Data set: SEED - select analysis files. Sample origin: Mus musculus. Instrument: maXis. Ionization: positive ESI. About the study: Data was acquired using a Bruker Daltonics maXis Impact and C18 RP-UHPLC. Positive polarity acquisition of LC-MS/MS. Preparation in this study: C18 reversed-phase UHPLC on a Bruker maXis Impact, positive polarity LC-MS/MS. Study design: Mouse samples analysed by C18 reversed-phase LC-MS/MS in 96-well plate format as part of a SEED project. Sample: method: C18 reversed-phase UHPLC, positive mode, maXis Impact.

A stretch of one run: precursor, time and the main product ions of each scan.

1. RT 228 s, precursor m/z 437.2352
86.096 0.16
110.071 0.09
120.079 0.11
129.101 0.14
130.085 0.07
136.075 0.08
159.114 0.16
172.114 0.11
173.128 0.12
185.165 0.08
201.125 0.12
217.137 0.14
234.144 0.08
437.235 1.00

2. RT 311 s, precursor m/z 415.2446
211.145 0.06
231.212 0.05
413.232 0.27
413.314 0.06
415.245 1.00

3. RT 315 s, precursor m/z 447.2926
151.073 0.05
445.261 0.06
447.292 1.00

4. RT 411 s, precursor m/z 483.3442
480.311 0.04
481.330 0.12
483.344 1.00

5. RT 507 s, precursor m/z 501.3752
463.314 0.04
499.338 0.15
501.376 1.00

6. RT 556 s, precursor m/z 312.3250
88.075 0.17
312.327 1.00

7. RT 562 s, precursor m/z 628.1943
223.063 0.67
224.063 0.11
225.043 0.27
267.000 0.10
281.052 0.13
285.009 0.44
286.010 0.15
299.061 0.56
300.061 0.15
355.070 1.00
356.070 0.39
357.068 0.17
359.027 0.22
371.100 0.24

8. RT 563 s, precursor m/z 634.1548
223.064 0.38
225.061 0.25
287.008 0.31
288.008 0.18
299.062 0.20
300.063 0.19
301.063 0.38
355.069 0.23
356.071 0.40
357.068 0.61
358.068 0.40
361.028 0.21
374.102 0.18
634.149 1.00

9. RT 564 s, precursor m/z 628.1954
73.048 0.11
223.063 0.62
225.042 0.29
281.049 0.11
285.008 0.41
286.009 0.10
299.061 0.56
300.061 0.16
355.069 1.00
356.069 0.34
357.067 0.18
359.028 0.25
371.100 0.20
429.090 0.10

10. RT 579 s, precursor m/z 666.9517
87.044 1.00
117.090 0.28
617.411 0.23
646.427 0.25
649.408 0.24

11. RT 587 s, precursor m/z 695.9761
87.044 1.00
117.089 0.13
203.125 0.32
675.443 0.22
675.947 0.14
693.451 0.16

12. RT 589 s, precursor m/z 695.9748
87.044 1.00
117.093 0.24
175.130 0.24
591.364 0.22
675.442 0.26
